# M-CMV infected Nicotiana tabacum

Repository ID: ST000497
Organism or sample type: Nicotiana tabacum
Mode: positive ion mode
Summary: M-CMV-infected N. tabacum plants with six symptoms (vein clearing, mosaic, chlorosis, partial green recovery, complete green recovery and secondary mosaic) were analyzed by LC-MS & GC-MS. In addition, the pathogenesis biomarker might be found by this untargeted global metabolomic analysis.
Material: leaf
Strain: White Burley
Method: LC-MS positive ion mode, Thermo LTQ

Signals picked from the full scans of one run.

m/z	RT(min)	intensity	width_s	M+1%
361.3	1.98	2.0e4	2	-
358.2	1.98	1.8e4	2	-
228.1	1.98	1.8e4	6	-
309.0	1.98	1.5e4	3	-
154.0	1.98	5.5e4	2	-
242.2	1.98	5.1e4	3	-
260.2	1.98	4.2e4	2	-
350.1	1.98	2.1e4	2	-
221.1	1.98	1.9e4	4	-
344.2	1.98	1.4e4	3	-
512.2	1.98	1.4e4	5	-
105.1	1.99	6.1e4	3	-
401.2	2.00	2.0e4	3	-
290.1	2.00	2.0e4	2	-
208.9	2.00	1.3e4	6	-
408.2	2.00	2.2e4	4	-
182.1	2.02	5.3e4	5	-
485.9	2.02	2.3e4	2	23
257.2	2.02	1.6e4	4	-
385.2	2.02	1.4e4	3	-
353.1	2.03	1.7e4	2	-
224.1	2.03	1.6e4	15	-
256.1	2.03	1.5e4	13	-
232.1	2.03	2.6e4	3	-
309.3	2.03	1.8e4	3	-
217.1	2.04	3.2e4	5	-
147.1	2.05	2.9e4	15	-
150.1	2.05	2.7e4	16	-
188.1	2.06	3.9e4	3	-
233.2	2.06	3.8e4	2	-
449.2	2.06	2.8e4	2	30
165.0	2.06	2.7e4	16	-
268.1	2.06	1.8e4	3	-
189.1	2.07	5.9e4	2	-
306.2	2.07	2.9e4	3	-
179.2	2.07	2.4e4	6	-
218.1	2.08	6.0e4	2	-
140.1	2.08	3.2e4	2	-
346.2	2.08	2.5e4	2	-
100.0	2.08	1.8e4	7	-
409.4	2.08	1.6e4	9	-
319.3	2.09	6.0e4	3	27
341.2	2.09	4.7e4	3	-
307.1	2.09	2.8e4	2	-
393.4	2.09	1.4e4	9	-
347.3	2.09	1.3e4	4	-
242.2	2.10	6.6e4	2	-
461.0	2.10	6.3e4	1	31
238.1	2.10	4.8e4	2	-
261.2	2.10	3.9e4	2	25
310.1	2.10	2.1e4	3	-
265.3	2.10	1.4e4	7	-
266.2	2.11	3.0e4	6	-
265.1	2.11	2.8e4	3	-
293.3	2.11	2.8e4	2	-
214.2	2.12	4.7e4	3	-
236.0	2.12	2.4e4	12	-
157.1	2.12	2.2e4	16	-
216.2	2.12	1.9e4	15	-
254.2	2.12	1.5e4	7	-
385.1	2.13	5.3e4	3	10
384.3	2.13	3.6e4	2	-
257.1	2.14	3.5e4	3	-
465.5	2.14	1.6e4	2	31
105.3	2.15	6.8e4	3	-
166.1	2.15	6.1e4	2	-
332.2	2.15	4.0e4	2	29
127.1	2.15	1.7e4	15	-
336.2	2.15	1.3e4	2	-
212.1	2.15	5.5e4	2	-
247.1	2.15	4.1e4	2	-
230.2	2.15	3.9e4	7	-
228.3	2.15	3.5e4	2	-
235.1	2.15	3.1e4	4	-
301.3	2.16	2.6e4	9	-
440.6	2.16	1.5e4	4	-
121.0	2.16	1.5e4	14	-
295.4	2.17	4.1e4	3	-
80.2	2.17	1.5e4	4	-
208.1	2.17	4.2e4	2	-
139.1	2.18	1.7e4	21	-
351.4	2.18	1.3e4	11	-
253.2	2.19	4.7e4	2	-
323.2	2.19	1.4e4	5	-
153.1	2.20	2.8e4	40	-
251.3	2.20	1.9e4	5	-
248.1	2.20	1.3e4	5	-
186.1	2.20	5.5e4	9	-
146.1	2.20	3.1e4	4	-
390.7	2.20	2.9e4	8	-
354.2	2.20	2.0e4	2	-
389.4	2.20	1.6e4	2	-
191.1	2.20	1.5e4	3	-
294.2	2.21	3.0e4	2	-
487.2	2.21	1.5e4	3	-
264.1	2.22	1.6e4	3	-
231.2	2.23	3.4e4	2	-
423.5	2.23	3.2e4	6	28
158.2	2.23	2.0e4	3	-
536.2	2.23	1.7e4	14	-
600.6	2.23	1.6e4	2	-
263.7	2.23	1.5e4	4	-
303.4	2.23	3.0e4	2	-
361.4	2.23	2.2e4	2	-
246.1	2.23	2.0e4	9	-
599.7	2.23	2.0e4	3	-
483.2	2.23	1.8e4	3	-
330.2	2.23	1.6e4	3	-
322.9	2.24	5.7e4	2	32
438.4	2.24	4.2e4	2	-
223.1	2.24	2.5e4	2	-
245.1	2.24	2.3e4	2	-
328.3	2.24	2.1e4	2	-
394.7	2.24	1.5e4	2	-
439.1	2.25	5.1e4	2	-
515.2	2.25	4.7e4	2	28
370.1	2.25	5.7e4	2	30
490.2	2.25	2.0e4	2	40
594.2	2.25	1.8e4	2	-
283.1	2.25	1.8e4	2	-
372.1	2.25	1.7e4	3	-
340.2	2.25	1.3e4	3	-
441.1	2.26	5.0e4	2	33
890.3	2.26	3.3e4	2	75
282.4	2.26	2.8e4	3	-
578.4	2.26	2.7e4	1	-
518.2	2.26	2.0e4	3	-
681.5	2.26	1.8e4	2	-
341.0	2.26	1.5e4	2	-
682.4	2.26	1.5e4	2	41
495.8	2.26	1.4e4	2	-
503.8	2.26	1.3e4	4	-
488.1	2.27	5.3e4	3	48
417.4	2.27	5.0e4	1	-
519.0	2.27	1.8e4	2	38
395.0	2.27	1.5e4	2	-
208.3	2.27	5.4e4	3	-
487.2	2.27	2.4e4	2	-
294.0	2.27	2.0e4	3	-
396.4	2.27	1.8e4	3	30
415.1	2.27	1.7e4	2	-
486.5	2.28	2.5e4	9	-
380.2	2.28	2.0e4	3	27
413.2	2.28	1.7e4	5	-
367.3	2.28	1.5e4	3	-
227.1	2.29	2.6e4	2	-
385.3	2.29	2.1e4	2	-
237.2	2.29	2.0e4	2	-
293.2	2.29	1.9e4	3	-
302.2	2.29	1.4e4	5	-
409.3	2.29	1.3e4	3	-
117.0	2.29	2.2e4	15	-
267.2	2.29	2.1e4	3	-
134.0	2.29	2.0e4	21	-
342.2	2.29	1.9e4	3	34
289.2	2.29	1.5e4	4	-
276.1	2.29	1.4e4	2	-
338.2	2.30	4.6e4	2	20
284.2	2.30	2.6e4	4	-
421.4	2.31	3.7e4	2	-
255.4	2.31	2.7e4	2	-
356.1	2.31	2.3e4	2	-
265.2	2.31	1.8e4	3	-
250.2	2.32	4.7e4	3	-
303.5	2.32	3.1e4	3	-
308.3	2.32	2.4e4	2	-
366.2	2.32	1.9e4	5	-
464.3	2.32	1.6e4	2	43
246.1	2.32	1.3e4	21	-
85.1	2.32	3.0e4	22	-
264.0	2.32	2.3e4	4	-
329.1	2.32	1.3e4	2	-
456.3	2.33	1.4e4	2	-
442.1	2.34	6.7e4	3	-
296.0	2.34	6.5e4	2	21
390.4	2.34	1.5e4	5	-
502.6	2.34	2.4e4	3	-
224.1	2.34	1.8e4	23	-
177.0	2.34	1.6e4	11	-
392.3	2.35	7.0e4	2	24
386.5	2.35	3.1e4	4	-
286.4	2.35	2.6e4	4	-
312.2	2.35	2.2e4	4	-
343.3	2.35	1.9e4	2	-
473.2	2.35	1.8e4	3	-
351.4	2.35	1.8e4	5	-
386.1	2.35	1.7e4	3	-
252.1	2.35	1.6e4	3	-
380.2	2.35	1.3e4	2	-
342.1	2.36	4.3e4	2	-
599.6	2.36	3.5e4	2	34
352.0	2.36	2.8e4	4	-
564.6	2.36	1.4e4	3	27
408.2	2.36	1.4e4	2	-
323.2	2.37	4.4e4	2	-
176.0	2.37	2.8e4	3	-
697.3	2.37	2.2e4	2	-
536.4	2.37	1.9e4	7	-
548.4	2.37	1.8e4	4	54
263.2	2.37	1.5e4	4	-
